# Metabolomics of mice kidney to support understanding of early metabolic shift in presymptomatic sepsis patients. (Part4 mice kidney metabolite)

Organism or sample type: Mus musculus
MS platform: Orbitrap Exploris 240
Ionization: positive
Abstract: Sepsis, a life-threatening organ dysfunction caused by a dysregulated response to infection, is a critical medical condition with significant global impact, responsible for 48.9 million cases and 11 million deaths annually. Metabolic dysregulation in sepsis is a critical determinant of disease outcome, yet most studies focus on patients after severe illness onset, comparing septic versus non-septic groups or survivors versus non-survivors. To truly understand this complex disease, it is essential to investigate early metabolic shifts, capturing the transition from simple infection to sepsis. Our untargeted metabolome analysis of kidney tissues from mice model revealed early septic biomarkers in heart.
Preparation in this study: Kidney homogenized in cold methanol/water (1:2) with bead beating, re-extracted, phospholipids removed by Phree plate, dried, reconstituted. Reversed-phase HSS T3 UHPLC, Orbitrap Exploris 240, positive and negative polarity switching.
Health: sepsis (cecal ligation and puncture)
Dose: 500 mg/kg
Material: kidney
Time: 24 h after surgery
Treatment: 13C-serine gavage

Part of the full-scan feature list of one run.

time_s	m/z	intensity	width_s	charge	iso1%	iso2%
10	117.959	4.6e5	4	-	-	-
10	173.029	2.6e5	24	-	-	-
13	117.959	1.2e6	4	-	-	-
15	417.840	1.6e5	16	1	19	9
16	159.013	7.9e5	31	-	-	-
16	431.819	4.5e5	29	1	22	16
18	150.969	8.8e5	16	1	2	-
18	79.956	4.2e5	21	-	-	-
18	81.954	1.8e5	22	-	-	-
18	88.968	1.5e5	11	-	-	-
19	191.972	4.0e5	42	-	-	-
19	264.873	3.2e5	43	1	6	8
19	96.982	1.9e5	22	-	-	-
20	104.963	3.0e5	18	-	-	-
20	263.889	2.9e5	43	1	6	21
20	119.959	1.9e5	51	-	-	-
20	282.883	1.5e5	41	-	-	-
21	135.969	4.2e5	41	-	-	-
21	400.801	2.0e5	41	1	19	14
37	462.825	2.3e5	44	-	-	-
41	172.992	1.8e5	49	-	-	-
46	89.964	7.0e5	50	1	3	-
50	176.972	1.8e5	49	-	-	-
54	73.969	4.0e5	50	-	-	-
54	118.966	1.6e5	49	-	-	-
55	303.148	1.3e6	3	1	10	-
55	265.145	1.0e6	3	1	10	45
55	293.119	9.9e5	3	1	11	46
55	204.220	6.8e5	3	1	11	-
55	112.112	5.6e5	4	1	10	-
55	449.078	4.0e5	3	1	18	50
55	259.143	2.3e5	3	-	-	-
55	256.134	2.0e5	3	-	-	-
55	302.140	1.9e5	3	-	-	-
55	85.089	1.5e5	3	-	-	-
55	297.116	1.8e5	3	-	-	-
55	329.096	1.6e5	3	-	-	-
55	335.265	1.4e5	3	-	-	-
57	208.087	2.8e5	3	1	8	45
57	75.092	2.6e5	4	-	-	-
57	147.163	1.7e5	3	-	-	-
58	248.090	2.2e5	5	-	-	-
59	84.960	6.5e5	2	1	5	-
59	278.207	1.5e5	3	-	-	-
61	86.993	9.2e5	3	1	12	14
61	101.008	7.9e5	3	1	11	14
61	130.965	7.4e5	3	-	-	-
61	216.951	6.9e5	3	1	12	15
61	105.003	6.5e5	3	1	15	16
61	132.998	5.4e5	3	1	11	27
61	148.976	4.7e5	3	-	-	-
61	102.970	4.7e5	3	-	-	-
61	234.961	4.4e5	3	1	12	-
61	218.984	4.3e5	3	1	24	28
61	248.900	3.6e5	3	-	-	-
61	116.986	3.3e5	3	-	-	-
61	232.928	2.7e5	3	-	-	-
61	114.988	2.4e5	3	-	-	-
61	68.982	2.1e5	3	-	-	-
61	214.918	1.9e5	3	-	-	-
61	232.923	1.8e5	4	1	18	-
61	232.999	1.8e5	3	-	-	-
61	120.020	1.8e5	3	-	-	-
61	151.009	1.7e5	3	-	-	-
61	249.949	1.5e5	3	1	14	24
61	86.009	1.5e5	3	-	-	-
62	89.107	2.7e5	3	-	-	-
63	135.969	2.8e5	10	-	-	-
63	627.201	2.5e5	4	-	-	-
63	288.155	2.1e5	3	-	-	-
64	116.071	5.6e5	3	-	-	-
64	133.097	5.3e5	3	-	-	-
64	163.108	3.8e5	3	-	-	-
64	115.087	1.9e5	2	-	-	-
64	189.073	1.5e5	4	-	-	-
64	128.071	1.5e5	3	-	-	-
64	298.187	8.5e5	3	1	14	-
64	84.081	4.0e5	5	-	-	-
64	185.090	2.1e5	4	-	-	-
64	177.061	1.7e5	2	-	-	-
64	129.102	1.6e5	5	-	-	-
65	185.069	7.7e5	3	-	-	-
65	120.966	5.9e5	3	-	-	-
65	300.863	4.4e5	2	-	-	-
65	198.876	4.2e5	2	-	-	-
65	278.881	3.8e5	3	-	-	-
65	262.907	3.7e5	2	-	-	-
65	182.902	3.6e5	2	-	-	-
65	304.895	3.5e5	3	-	-	-
65	320.868	2.9e5	3	-	-	-
65	276.871	2.6e5	4	-	-	-
65	209.049	2.2e5	3	-	-	-
65	236.907	2.1e5	3	-	-	-
65	156.042	2.0e5	3	-	-	-
65	490.809	1.8e5	3	-	-	-
66	158.922	6.4e5	3	-	-	-
66	174.896	4.4e5	3	-	-	-
66	216.922	2.8e5	3	-	-	-
66	84.911	2.1e5	4	-	-	-
66	96.922	8.6e5	3	-	-	-
66	80.948	8.5e5	3	-	-	-
66	263.013	7.2e5	3	-	-	-
66	114.893	4.9e5	2	-	-	-
66	284.995	1.8e5	3	-	-	-
67	285.121	1.1e6	3	-	-	-
67	98.984	4.0e5	4	-	-	-
67	243.109	3.7e5	3	-	-	-
67	278.987	3.1e5	3	-	-	-
67	195.003	2.6e5	2	-	-	-
67	434.095	2.5e5	2	-	-	-
67	265.133	2.3e5	3	-	-	-
67	244.041	2.2e5	3	-	-	-
67	78.046	2.1e5	3	-	-	-
67	109.060	1.5e5	3	-	-	-
68	88.039	1.3e6	3	1	5	-
68	169.986	8.1e5	3	-	-	-
68	178.059	6.5e5	2	-	-	-
68	185.960	5.8e5	3	-	-	-
68	161.128	5.1e5	3	1	12	-
68	155.043	4.8e5	3	-	-	-
68	163.978	4.8e5	3	-	-	-
68	173.021	4.6e5	4	-	-	-
68	74.024	4.5e5	3	-	-	-
68	213.098	3.0e5	3	-	-	-
68	201.934	2.4e5	2	-	-	-
68	181.071	2.4e5	3	-	-	-
68	171.017	2.3e5	2	-	-	-
68	217.032	1.9e5	3	-	-	-
68	251.037	1.3e6	3	-	-	-
68	108.011	7.2e5	3	-	-	-
68	310.113	5.1e5	4	1	12	-
68	87.055	4.0e5	3	-	-	-
68	196.968	3.7e5	4	-	-	-
68	157.074	3.5e5	3	-	-	-
68	95.060	3.1e5	3	-	-	-
68	523.048	2.5e5	2	-	-	-
68	376.051	2.0e5	2	-	-	-
68	83.060	1.9e5	5	-	-	-
68	280.995	1.9e5	5	-	-	-
69	282.155	9.5e5	3	1	11	-
69	373.068	4.5e5	3	-	-	-
69	86.096	1.4e5	7	-	-	-
70	218.150	7.4e5	5	1	9	-
70	290.100	6.8e5	3	-	-	-
70	297.105	3.7e5	3	-	-	-
70	216.063	1.4e5	3	-	-	-
70	117.959	9.8e5	4	-	-	-
70	279.155	5.0e5	3	-	-	-
70	189.980	3.8e5	3	-	-	-
70	219.134	2.4e5	5	-	-	-
70	248.161	2.3e5	4	-	-	-
71	326.108	6.2e5	3	-	-	-
71	262.151	4.6e5	3	-	-	-
71	290.087	4.5e5	3	-	-	-
71	308.098	3.4e5	3	-	-	-
71	276.155	1.9e5	5	-	-	-
71	257.124	1.8e5	3	-	-	-
72	227.114	6.6e5	3	-	-	-
72	132.065	3.3e5	4	-	-	-
72	175.964	1.7e5	2	-	-	-
72	84.044	1.2e6	4	1	6	-
72	275.173	1.1e6	3	-	-	-
72	237.181	7.0e5	3	-	-	-
72	119.118	2.5e5	3	-	-	-
72	247.058	2.1e5	4	-	-	-
73	116.071	9.1e5	4	-	-	-
73	158.092	7.6e5	4	-	-	-
73	176.116	7.0e5	3	-	-	-
73	163.112	3.5e5	2	-	-	-
73	210.134	2.7e5	3	-	-	-
73	135.081	1.8e5	3	-	-	-
73	280.092	1.7e5	2	-	-	-
73	236.113	1.5e5	5	-	-	-
74	164.109	9.6e5	3	-	-	-
74	247.985	6.5e5	3	-	-	-
74	153.092	6.2e5	3	-	-	-
74	349.033	4.3e5	2	-	-	-
74	76.076	2.8e5	3	-	-	-
74	140.143	2.5e5	3	-	-	-
74	180.087	1.6e5	7	-	-	-
74	239.149	1.5e5	8	-	-	-
74	282.118	1.5e5	3	-	-	-
74	261.119	1.4e5	3	-	-	-
74	183.086	1.1e6	3	-	-	-
74	264.108	8.4e5	3	-	-	-
74	129.055	4.2e5	3	-	-	-
74	165.076	4.1e5	3	-	-	-
74	147.065	3.3e5	3	-	-	-
75	69.033	2.6e5	3	-	-	-
75	234.108	2.6e5	3	-	-	-
76	141.999	7.3e5	3	-	-	-
76	123.988	2.4e5	3	-	-	-
76	90.091	3.1e5	5	-	-	-
77	203.053	3.2e5	4	-	-	-
77	222.183	2.2e5	3	-	-	-
77	240.054	2.1e5	3	-	-	-
78	273.003	1.9e5	3	-	-	-
78	219.170	1.8e5	4	-	-	-
78	237.181	6.0e5	5	-	-	-
78	118.943	1.5e5	40	-	-	-
